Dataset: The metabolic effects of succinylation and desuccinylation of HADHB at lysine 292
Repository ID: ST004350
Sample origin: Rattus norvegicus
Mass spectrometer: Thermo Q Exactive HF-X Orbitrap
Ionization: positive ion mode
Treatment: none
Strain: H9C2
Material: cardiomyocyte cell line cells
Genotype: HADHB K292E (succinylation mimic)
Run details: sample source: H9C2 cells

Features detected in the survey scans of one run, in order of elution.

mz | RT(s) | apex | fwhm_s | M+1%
492.3060 | 385 | 7.5e6 | 8 | 28
397.2010 | 385 | 4.4e6 | 5 | -
480.3059 | 385 | 3.8e6 | 14 | -
132.0808 | 385 | 2.9e6 | 6 | -
295.1167 | 385 | 2.7e6 | 7 | -
267.1585 | 385 | 2.5e6 | 7 | -
761.6723 | 385 | 1.5e6 | 10 | -
550.2644 | 385 | 1.5e6 | 5 | -
120.1019 | 385 | 1.5e6 | 26 | -
117.0744 | 385 | 1.4e6 | 8 | -
108.0571 | 385 | 1.2e6 | 4 | -
846.4442 | 385 | 1.1e7 | 4 | 48
647.3167 | 385 | 6.6e6 | 3 | -
103.8003 | 385 | 3.8e6 | 5 | -
165.0753 | 385 | 1.6e6 | 4 | -
79.9902 | 385 | 1.3e6 | 52 | -
151.0323 | 386 | 3.2e6 | 4 | -
151.1480 | 386 | 1.6e6 | 9 | -
227.1262 | 386 | 1.4e6 | 4 | -
239.2007 | 386 | 1.3e6 | 4 | -
135.1171 | 387 | 1.1e7 | 5 | -
153.1269 | 387 | 9.6e6 | 6 | -
125.0961 | 387 | 5.2e6 | 6 | -
728.5604 | 387 | 2.9e6 | 11 | -
288.2530 | 387 | 2.8e6 | 6 | -
291.2431 | 387 | 2.6e6 | 4 | -
208.2059 | 387 | 2.4e6 | 4 | -
249.2324 | 387 | 1.7e6 | 3 | -
251.2002 | 387 | 1.2e6 | 11 | -
295.1901 | 387 | 1.2e6 | 4 | -
239.1055 | 387 | 9.5e5 | 29 | -
285.2037 | 388 | 1.0e7 | 5 | -
704.5248 | 388 | 8.2e6 | 20 | -
186.1847 | 388 | 7.9e6 | 4 | -
518.3240 | 388 | 5.4e6 | 10 | -
719.5968 | 388 | 4.8e6 | 16 | -
793.6008 | 388 | 3.9e6 | 7 | -
268.2275 | 388 | 3.8e6 | 7 | -
151.0968 | 388 | 3.6e6 | 6 | -
279.2317 | 388 | 3.5e6 | 8 | -
121.1014 | 388 | 3.3e6 | 7 | -
508.3795 | 388 | 2.4e6 | 5 | -
149.1324 | 388 | 2.2e6 | 9 | -
308.2791 | 388 | 1.9e6 | 13 | -
380.2557 | 388 | 1.7e6 | 4 | -
124.9999 | 388 | 1.3e6 | 7 | -
297.2421 | 388 | 1.1e7 | 7 | 19
302.3060 | 388 | 1.1e7 | 7 | -
284.2944 | 388 | 3.4e6 | 8 | -
846.6545 | 388 | 2.8e6 | 19 | 64
424.3276 | 388 | 2.7e6 | 6 | -
781.5619 | 388 | 2.3e6 | 19 | -
221.1542 | 388 | 1.9e6 | 7 | -
355.0700 | 388 | 1.7e6 | 4 | -
382.2953 | 388 | 1.7e6 | 7 | -
89.0602 | 388 | 1.6e6 | 9 | -
78.5028 | 388 | 1.1e6 | 4 | -
525.3752 | 389 | 8.6e6 | 36 | 20
524.3010 | 389 | 7.6e6 | 32 | 26
345.2037 | 389 | 3.7e6 | 4 | -
257.1000 | 389 | 2.8e6 | 4 | -
764.5463 | 389 | 2.7e6 | 7 | -
522.3569 | 389 | 2.5e6 | 25 | -
389.2294 | 389 | 2.5e6 | 4 | -
452.3125 | 389 | 2.1e6 | 10 | -
311.2578 | 389 | 1.7e6 | 13 | -
301.1784 | 389 | 1.6e6 | 3 | -
529.3142 | 389 | 1.6e6 | 23 | -
775.5337 | 389 | 1.5e6 | 21 | -
755.5378 | 389 | 1.2e6 | 9 | -
221.1903 | 389 | 1.1e6 | 10 | -
308.0901 | 389 | 1.1e6 | 7 | -
84.3954 | 389 | 9.5e5 | 5 | -
744.5566 | 390 | 7.1e6 | 41 | 55
215.1061 | 390 | 7.1e6 | 5 | -
794.6000 | 390 | 6.2e6 | 8 | -
195.1232 | 390 | 5.2e6 | 5 | -
467.3311 | 390 | 2.7e6 | 43 | -
198.1854 | 390 | 2.6e6 | 9 | -
459.2711 | 390 | 2.6e6 | 10 | -
239.1487 | 390 | 2.5e6 | 8 | -
358.3684 | 390 | 2.2e6 | 12 | -
236.1640 | 390 | 2.0e6 | 6 | -
343.2859 | 390 | 1.9e6 | 35 | -
79.9902 | 390 | 1.8e6 | 12 | -
519.3263 | 390 | 1.7e6 | 7 | -
129.1274 | 390 | 1.6e6 | 7 | -
749.5983 | 390 | 1.6e6 | 9 | -
119.0900 | 390 | 1.5e6 | 9 | -
183.1745 | 390 | 1.5e6 | 11 | -
86.9532 | 390 | 8.9e5 | 8 | -
452.2774 | 391 | 1.1e7 | 7 | 27
373.2548 | 391 | 1.1e7 | 5 | -
725.5274 | 391 | 9.3e6 | 42 | -
304.2994 | 391 | 8.1e6 | 6 | 27
203.0703 | 391 | 5.6e6 | 4 | -
456.3523 | 391 | 5.5e6 | 4 | -
256.2635 | 391 | 3.6e6 | 7 | -
538.4446 | 391 | 3.3e6 | 25 | -
417.2820 | 391 | 3.2e6 | 4 | -
454.2925 | 391 | 1.3e6 | 8 | -
191.1065 | 391 | 9.5e6 | 4 | 18
468.3470 | 391 | 6.1e6 | 10 | -
219.1746 | 391 | 4.2e6 | 15 | -
722.5061 | 391 | 4.0e6 | 39 | -
317.1894 | 391 | 2.8e6 | 6 | -
278.2477 | 391 | 1.9e6 | 8 | -
311.2225 | 391 | 1.5e6 | 11 | -
105.0425 | 392 | 5.8e6 | 61 | -
227.2001 | 392 | 4.0e6 | 7 | -
795.5988 | 392 | 3.3e6 | 14 | -
396.3317 | 392 | 3.1e6 | 16 | -
237.1843 | 392 | 2.9e6 | 15 | -
226.2165 | 392 | 2.6e6 | 4 | -
123.5780 | 392 | 1.7e6 | 9 | -
487.2970 | 392 | 1.4e6 | 5 | -
802.6215 | 393 | 7.8e6 | 22 | 52
270.2789 | 393 | 2.7e6 | 22 | -
771.5728 | 393 | 2.4e6 | 7 | -
146.0189 | 393 | 1.4e6 | 4 | -
328.3210 | 393 | 1.1e6 | 7 | -
726.5388 | 394 | 8.1e6 | 47 | -
781.5477 | 394 | 4.2e6 | 4 | -
370.2234 | 394 | 3.9e6 | 5 | -
469.3481 | 394 | 1.8e6 | 16 | -
337.2737 | 394 | 1.5e6 | 9 | -
123.5827 | 394 | 1.5e6 | 7 | -
439.3213 | 394 | 1.0e6 | 7 | -
748.5175 | 394 | 9.0e6 | 28 | 57
778.5720 | 394 | 6.3e6 | 38 | -
813.6165 | 394 | 4.7e6 | 18 | -
437.3203 | 394 | 4.2e6 | 6 | -
508.3734 | 394 | 3.1e6 | 16 | -
516.3094 | 394 | 3.0e6 | 5 | -
354.2844 | 394 | 2.1e6 | 5 | -
357.2605 | 394 | 1.5e6 | 35 | -
542.3892 | 394 | 1.5e6 | 6 | -
82.9505 | 394 | 1.1e6 | 9 | -
171.0764 | 394 | 1.1e6 | 4 | -
702.5536 | 395 | 9.1e6 | 34 | -
343.2912 | 395 | 8.5e6 | 4 | -
385.2728 | 395 | 7.2e6 | 6 | 31
729.5901 | 395 | 6.1e6 | 26 | -
836.6165 | 395 | 5.5e6 | 22 | -
572.3365 | 395 | 3.9e6 | 6 | -
78.1733 | 395 | 3.2e6 | 46 | -
359.2915 | 395 | 3.0e6 | 4 | -
728.5600 | 395 | 2.8e6 | 13 | -
738.5411 | 395 | 2.6e6 | 13 | -
247.2353 | 395 | 2.4e6 | 4 | -
247.1688 | 395 | 2.4e6 | 6 | -
429.1889 | 395 | 1.8e6 | 3 | -
90.3240 | 395 | 1.8e6 | 3 | -
440.2770 | 395 | 1.7e6 | 3 | -
196.6452 | 395 | 1.1e6 | 7 | -
83.3920 | 395 | 1.0e6 | 4 | -
87.0620 | 395 | 9.6e5 | 6 | -
678.5078 | 396 | 6.8e6 | 24 | -
718.5316 | 396 | 6.5e6 | 23 | -
380.3175 | 396 | 5.8e6 | 5 | -
769.5865 | 396 | 4.9e6 | 28 | -
339.3375 | 396 | 4.7e6 | 14 | -
386.3274 | 396 | 4.5e6 | 5 | -
442.3364 | 396 | 3.6e6 | 9 | -
87.3980 | 396 | 2.5e6 | 25 | -
398.3067 | 396 | 2.4e6 | 8 | -
269.1748 | 396 | 1.7e6 | 4 | -
741.5668 | 396 | 1.6e6 | 10 | -
123.1168 | 396 | 1.4e6 | 5 | -
731.5351 | 397 | 9.5e6 | 34 | -
776.5508 | 397 | 7.4e6 | 46 | 54
803.6223 | 397 | 3.3e6 | 19 | -
219.1014 | 397 | 2.6e6 | 5 | -
195.1379 | 397 | 2.4e6 | 5 | -
413.2873 | 397 | 1.7e6 | 4 | -
84.3960 | 397 | 1.3e6 | 12 | -
239.1054 | 397 | 1.2e6 | 7 | -
81.6196 | 397 | 1.1e6 | 8 | -
796.5818 | 397 | 4.7e6 | 13 | -
834.6725 | 397 | 4.5e6 | 3 | -
742.5767 | 397 | 3.6e6 | 34 | 50
194.1540 | 397 | 2.4e6 | 7 | -
564.2793 | 397 | 2.1e6 | 4 | -
201.1635 | 397 | 1.9e6 | 6 | -
87.4013 | 397 | 1.7e6 | 26 | -
416.2464 | 397 | 1.6e6 | 12 | -
478.2934 | 398 | 1.1e7 | 6 | 31
327.2972 | 398 | 6.8e6 | 5 | 28
238.0353 | 398 | 6.1e6 | 6 | -
252.1589 | 398 | 5.7e6 | 5 | -
346.3115 | 398 | 5.1e6 | 6 | -
460.3609 | 398 | 4.4e6 | 4 | -
147.0804 | 398 | 4.1e6 | 5 | -
228.2681 | 398 | 4.0e6 | 12 | -
209.1533 | 398 | 2.6e6 | 7 | -
78.2850 | 398 | 1.8e6 | 31 | -
84.6220 | 398 | 1.8e6 | 20 | -
161.1323 | 398 | 1.5e6 | 5 | -
109.5857 | 398 | 1.3e6 | 4 | -
81.6173 | 398 | 1.3e6 | 27 | -
772.5830 | 399 | 1.0e7 | 31 | 57
690.5568 | 399 | 6.7e6 | 28 | 41
374.3639 | 399 | 6.5e6 | 5 | 29
675.5423 | 399 | 5.1e6 | 31 | 53
326.2921 | 399 | 4.3e6 | 5 | -
874.6910 | 399 | 4.2e6 | 4 | -
462.3713 | 399 | 2.9e6 | 4 | -
105.0826 | 399 | 2.8e6 | 5 | -
939.6370 | 399 | 2.7e6 | 4 | -
136.0812 | 399 | 2.3e6 | 5 | -
818.5983 | 399 | 2.3e6 | 14 | -
130.0818 | 399 | 2.0e6 | 4 | -
820.6134 | 399 | 1.8e6 | 9 | -
97.2975 | 399 | 1.7e6 | 4 | -
125.5704 | 399 | 1.7e6 | 6 | -
125.0000 | 399 | 1.4e6 | 9 | -
125.5749 | 399 | 1.3e6 | 5 | -
175.8897 | 399 | 1.2e6 | 33 | -
78.2872 | 399 | 1.2e6 | 15 | -
81.5071 | 399 | 1.0e6 | 7 | -
794.6090 | 400 | 8.8e6 | 6 | 52
834.5941 | 400 | 7.5e6 | 24 | 59
721.5489 | 400 | 6.1e6 | 9 | -
736.5762 | 400 | 5.5e6 | 27 | -
692.5145 | 400 | 5.4e6 | 12 | -
84.5075 | 400 | 5.3e6 | 34 | -
344.3005 | 400 | 4.4e6 | 7 | -
437.3447 | 400 | 3.9e6 | 7 | -
777.5546 | 400 | 3.6e6 | 7 | -
566.3209 | 400 | 3.5e6 | 6 | -
81.3931 | 400 | 3.3e6 | 26 | -
388.2918 | 400 | 3.1e6 | 3 | -
84.6192 | 400 | 2.6e6 | 39 | -
484.2821 | 400 | 2.6e6 | 5 | -
436.2816 | 400 | 2.3e6 | 5 | -
416.3156 | 400 | 2.0e6 | 4 | -
81.3961 | 400 | 1.9e6 | 19 | -
87.5098 | 400 | 1.8e6 | 24 | -
480.3446 | 400 | 1.8e6 | 4 | -
800.6213 | 400 | 1.7e6 | 6 | -
81.5049 | 400 | 1.7e6 | 17 | -
190.1502 | 400 | 1.6e6 | 27 | -
87.5126 | 400 | 1.5e6 | 9 | -
78.5028 | 400 | 1.4e6 | 8 | -
84.7308 | 400 | 9.3e5 | 7 | -
689.5621 | 400 | 1.0e7 | 35 | -
780.5458 | 400 | 9.4e6 | 22 | -
656.5274 | 400 | 8.5e6 | 13 | 39
717.5901 | 400 | 8.4e6 | 31 | -
297.0823 | 400 | 7.5e6 | 4 | 30
748.5950 | 400 | 7.4e6 | 26 | -
387.2903 | 400 | 6.9e6 | 5 | -
461.3673 | 400 | 5.3e6 | 6 | -
832.5790 | 400 | 4.0e6 | 19 | 46
338.3416 | 400 | 3.6e6 | 13 | -
814.6277 | 400 | 3.4e6 | 10 | -
314.2687 | 400 | 2.7e6 | 4 | -
84.5107 | 400 | 2.5e6 | 37 | -
181.1223 | 400 | 2.3e6 | 8 | -
84.2838 | 400 | 2.1e6 | 25 | -
224.0635 | 400 | 2.1e6 | 4 | -
159.1169 | 400 | 1.9e6 | 4 | -
84.2867 | 400 | 1.8e6 | 20 | -
127.1119 | 400 | 1.7e6 | 5 | -
322.0777 | 400 | 1.5e6 | 3 | -
379.3071 | 400 | 1.5e6 | 4 | -
86.9505 | 400 | 1.3e6 | 25 | -
183.1340 | 400 | 1.3e6 | 10 | -
385.3431 | 401 | 3.3e6 | 3 | -
189.1641 | 401 | 3.0e6 | 4 | -
133.1014 | 401 | 2.7e6 | 5 | -
837.6169 | 401 | 2.5e6 | 22 | -
346.3319 | 401 | 2.3e6 | 4 | -
749.5873 | 401 | 2.3e6 | 19 | -
311.2198 | 401 | 2.2e6 | 4 | -
190.1414 | 401 | 1.9e6 | 25 | -
478.3290 | 401 | 1.8e6 | 6 | -
306.2638 | 402 | 7.1e6 | 8 | -
407.3863 | 402 | 3.8e6 | 29 | -
199.1477 | 402 | 3.4e6 | 4 | -
241.2270 | 402 | 3.0e6 | 4 | -
294.2068 | 402 | 2.1e6 | 4 | -
161.0960 | 402 | 2.0e6 | 4 | -
692.5740 | 402 | 1.7e6 | 4 | -
342.3371 | 402 | 1.7e6 | 7 | -
117.1025 | 402 | 1.6e6 | 4 | -
280.2637 | 403 | 7.3e6 | 5 | 25
289.2376 | 403 | 5.7e6 | 5 | -
424.2827 | 403 | 4.0e6 | 3 | -
482.3697 | 403 | 3.6e6 | 5 | -
466.2927 | 403 | 2.4e6 | 4 | -
661.4851 | 403 | 1.5e6 | 6 | -
327.2145 | 403 | 6.2e6 | 4 | -
355.2451 | 403 | 4.2e6 | 8 | -
233.1538 | 403 | 3.6e6 | 4 | -
399.2701 | 403 | 2.9e6 | 10 | -
78.1760 | 403 | 1.9e6 | 31 | -
299.2185 | 404 | 6.3e6 | 4 | -
377.2901 | 404 | 4.3e6 | 6 | -
323.2637 | 404 | 4.0e6 | 4 | -
356.3525 | 404 | 3.0e6 | 10 | -
391.3104 | 404 | 1.9e6 | 3 | -
286.3110 | 405 | 4.7e6 | 7 | -
770.5959 | 405 | 3.2e6 | 9 | -
510.3912 | 405 | 2.1e6 | 11 | -
130.0864 | 405 | 1.7e6 | 28 | -
409.3163 | 406 | 1.1e7 | 4 | -
475.3226 | 406 | 6.2e6 | 4 | -
425.3396 | 406 | 5.4e6 | 5 | -
404.4109 | 406 | 4.7e6 | 5 | -
359.2185 | 406 | 4.3e6 | 4 | -
602.4458 | 406 | 4.3e6 | 4 | -
209.1385 | 406 | 4.1e6 | 4 | -
151.0963 | 406 | 3.2e6 | 4 | -
205.1223 | 406 | 2.2e6 | 7 | -
806.7103 | 406 | 1.0e7 | 4 | -
558.4199 | 406 | 8.9e6 | 5 | 27
101.0885 | 406 | 8.0e6 | 9 | -
928.8768 | 406 | 6.9e6 | 4 | 62
101.0928 | 406 | 6.3e6 | 7 | -
447.2703 | 406 | 5.0e6 | 4 | -
548.5088 | 406 | 4.2e6 | 4 | -
504.3062 | 407 | 6.1e6 | 8 | 40
794.6001 | 407 | 5.4e6 | 5 | -
522.5043 | 407 | 4.0e6 | 4 | -
313.2749 | 407 | 3.0e6 | 9 | -
255.2318 | 407 | 2.8e6 | 7 | -
898.6960 | 409 | 9.9e6 | 6 | 66
163.0752 | 409 | 2.9e6 | 5 | -
124.0874 | 409 | 2.7e6 | 4 | -
343.1511 | 409 | 2.3e6 | 4 | -
87.3986 | 409 | 1.7e6 | 10 | -
518.3224 | 409 | 9.7e6 | 5 | -
124.0817 | 409 | 4.0e6 | 5 | -
693.5240 | 410 | 3.3e6 | 9 | -
781.5620 | 410 | 2.9e6 | 7 | -
302.2148 | 410 | 2.5e6 | 7 | -
679.5060 | 410 | 2.2e6 | 8 | -
675.5492 | 410 | 2.2e6 | 4 | -
720.5322 | 411 | 8.2e6 | 4 | -
754.5356 | 411 | 3.4e6 | 8 | -
362.3076 | 411 | 2.8e6 | 6 | -
149.0962 | 411 | 2.1e6 | 3 | -
697.5410 | 411 | 2.0e6 | 8 | -
738.5412 | 411 | 1.7e6 | 6 | -
163.0388 | 411 | 1.4e6 | 7 | -
718.5837 | 412 | 1.0e7 | 8 | -
296.1859 | 412 | 3.7e6 | 4 | -
271.2261 | 412 | 3.5e6 | 4 | -
795.6109 | 412 | 3.2e6 | 4 | -
252.0515 | 412 | 3.1e6 | 4 | -
558.4327 | 412 | 2.1e6 | 7 | -
111.0206 | 412 | 1.8e6 | 7 | -
279.2317 | 412 | 1.4e6 | 4 | -
84.2865 | 412 | 1.3e6 | 5 | -
270.2789 | 412 | 1.0e6 | 4 | -
530.3220 | 412 | 5.5e6 | 6 | -
721.5508 | 412 | 4.5e6 | 9 | -
332.3315 | 412 | 2.6e6 | 8 | -
327.2147 | 412 | 1.9e6 | 4 | -
728.5600 | 412 | 1.9e6 | 7 | -
697.5509 | 412 | 1.8e6 | 4 | -
119.0859 | 412 | 1.2e6 | 3 | -
190.1497 | 412 | 1.1e6 | 5 | -
716.5733 | 413 | 8.4e6 | 8 | -
322.2576 | 413 | 7.5e6 | 4 | 22
744.5894 | 413 | 7.0e6 | 11 | -
780.5455 | 413 | 6.5e6 | 9 | 54
371.2391 | 413 | 6.1e6 | 5 | -
161.0958 | 413 | 4.6e6 | 4 | -
433.1776 | 413 | 4.5e6 | 4 | -
835.6036 | 413 | 3.4e6 | 10 | -
309.2057 | 413 | 3.2e6 | 4 | -
201.1635 | 413 | 2.0e6 | 3 | -
394.2885 | 413 | 1.7e6 | 7 | -
81.5048 | 413 | 1.6e6 | 7 | -
79.3956 | 413 | 1.5e6 | 8 | -
79.3978 | 413 | 1.3e6 | 5 | -
204.1386 | 414 | 6.2e6 | 4 | -
718.5316 | 414 | 6.2e6 | 12 | -
764.5577 | 414 | 2.5e6 | 5 | -
78.1759 | 414 | 1.5e6 | 8 | -
387.2138 | 414 | 1.4e6 | 3 | -
789.6234 | 415 | 9.7e6 | 12 | -
692.5186 | 415 | 4.5e6 | 13 | -
312.3250 | 415 | 4.0e6 | 7 | -
708.5467 | 415 | 3.7e6 | 8 | -
128.1434 | 415 | 1.9e6 | 8 | -
295.2267 | 415 | 1.7e6 | 4 | -
785.6593 | 415 | 1.4e6 | 5 | -
393.2846 | 415 | 6.1e6 | 5 | -
242.2842 | 415 | 4.2e6 | 6 | -
525.3688 | 415 | 2.5e6 | 3 | -
531.3267 | 415 | 1.9e6 | 5 | -
422.3488 | 415 | 1.1e6 | 4 | -
454.3389 | 416 | 9.7e6 | 5 | 36
459.2916 | 416 | 1.7e6 | 5 | -
130.5857 | 416 | 1.5e6 | 6 | -
482.3588 | 417 | 1.0e7 | 5 | -
777.5656 | 417 | 3.1e6 | 6 | -
